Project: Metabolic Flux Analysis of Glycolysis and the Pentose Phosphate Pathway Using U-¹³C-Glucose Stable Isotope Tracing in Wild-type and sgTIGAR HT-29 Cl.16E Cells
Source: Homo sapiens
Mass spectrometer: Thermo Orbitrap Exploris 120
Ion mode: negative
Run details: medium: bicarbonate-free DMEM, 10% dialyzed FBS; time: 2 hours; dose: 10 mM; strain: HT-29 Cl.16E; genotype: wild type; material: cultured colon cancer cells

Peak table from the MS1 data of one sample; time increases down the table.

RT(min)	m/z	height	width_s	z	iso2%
3.73	788.785	2.1e5	3	-	-
3.73	730.837	1.7e5	2	-	-
3.73	882.765	9.4e5	5	1	-
3.73	916.762	7.3e5	4	1	-
3.73	826.856	6.1e5	5	-	-
3.73	604.865	4.5e5	5	-	-
3.73	625.833	2.2e5	2	-	-
3.74	238.994	1.6e6	5	-	-
3.74	1038.783	7.1e5	4	-	-
3.74	201.071	5.7e5	4	-	-
3.74	337.974	3.5e5	13	-	-
3.74	760.743	2.5e5	12	-	-
3.74	886.762	2.1e5	4	-	-
3.74	723.809	1.9e5	6	-	-
3.74	588.834	9.1e5	6	-	-
3.74	299.002	2.7e5	13	-	-
3.74	312.932	1.7e5	4	-	-
3.74	984.738	1.7e5	5	-	-
3.74	926.831	2.5e5	4	-	-
3.74	958.695	2.3e5	6	-	-
3.74	690.807	1.8e5	2	-	-
3.76	118.041	9.0e5	5	-	-
3.77	74.024	1.3e6	4	-	-
3.77	118.041	1.1e6	1	-	-
3.77	105.038	6.2e5	6	-	-
3.78	201.025	1.4e6	11	-	-
3.78	152.996	9.4e5	2	-	-
3.78	89.043	5.9e5	7	-	-
3.78	85.029	4.9e5	3	-	-
3.78	167.066	3.0e5	4	-	-
3.78	112.052	4.5e5	7	-	-
3.79	118.041	1.0e6	1	-	-
3.80	788.785	1.8e5	4	-	-
3.81	112.923	4.6e5	18	-	-
3.81	1038.783	2.8e5	3	-	-
3.81	130.087	8.1e5	6	-	-
3.81	884.763	6.3e5	5	-	-
3.81	338.969	5.7e5	13	-	-
3.81	356.941	3.7e5	4	-	-
3.81	396.979	2.5e5	5	-	-
3.81	494.957	2.4e5	12	-	-
3.81	1040.782	1.8e5	3	-	-
3.81	984.739	1.7e5	5	-	-
3.82	942.805	5.6e5	4	1	41
3.82	730.877	4.9e5	5	-	-
3.82	552.894	3.3e5	3	-	-
3.82	82.762	1.7e5	3	-	-
3.82	532.925	1.6e6	12	1	32
3.82	784.788	1.2e6	5	-	-
3.82	786.786	7.8e5	5	-	-
3.82	650.872	5.5e5	4	1	11
3.82	846.826	3.3e5	3	1	23
3.82	924.833	3.0e5	5	-	-
3.82	956.697	2.0e5	3	-	-
3.83	549.902	9.6e5	4	-	-
3.83	490.857	2.6e5	11	-	-
3.83	728.879	1.2e6	5	1	-
3.83	940.807	7.9e5	4	1	-
3.83	506.888	6.0e5	4	-	-
3.83	748.849	4.6e5	3	-	-
3.83	551.900	3.7e5	3	-	-
3.83	590.832	3.6e5	5	1	-
3.83	71.875	3.1e5	4	-	-
3.83	845.831	2.7e5	3	-	-
3.83	926.831	2.2e5	3	-	-
3.83	868.789	1.8e5	7	-	-
3.83	630.902	1.7e6	12	1	36
3.83	408.911	5.9e5	11	-	-
3.83	158.996	5.0e5	2	-	-
3.83	152.996	4.9e5	1	-	-
3.83	215.034	3.9e5	2	-	-
3.84	785.791	2.9e5	3	-	-
3.84	672.835	1.8e5	11	-	-
3.84	964.768	1.8e5	9	-	-
3.85	712.905	2.3e5	7	-	-
3.85	148.007	3.7e5	5	-	-
3.85	866.791	2.8e5	9	1	-
3.86	768.814	3.5e5	10	-	-
3.86	446.927	2.7e5	2	1	27
3.86	240.992	1.9e5	11	-	-
3.87	250.973	3.8e5	2	-	-
3.87	614.928	2.9e5	8	1	39
3.87	78.959	2.9e5	3	-	-
3.87	544.904	2.6e5	2	-	-
3.87	234.976	1.9e5	15	-	-
3.87	572.860	2.2e5	8	-	-
3.87	770.812	1.7e5	9	-	-
3.88	211.082	7.2e5	3	1	-
3.88	130.087	7.0e5	5	-	-
3.88	320.997	6.8e5	5	1	7
3.88	516.951	3.0e5	4	1	-
3.88	418.974	5.2e5	4	1	-
3.88	223.020	5.0e5	5	-	-
3.88	113.024	4.0e5	1	-	-
3.88	670.837	3.5e5	11	1	-
3.88	118.051	9.9e5	4	1	-
3.88	406.183	1.9e5	3	-	-
3.89	112.986	3.9e5	15	-	-
3.89	164.072	3.4e5	16	-	-
3.89	202.026	2.0e5	24	-	-
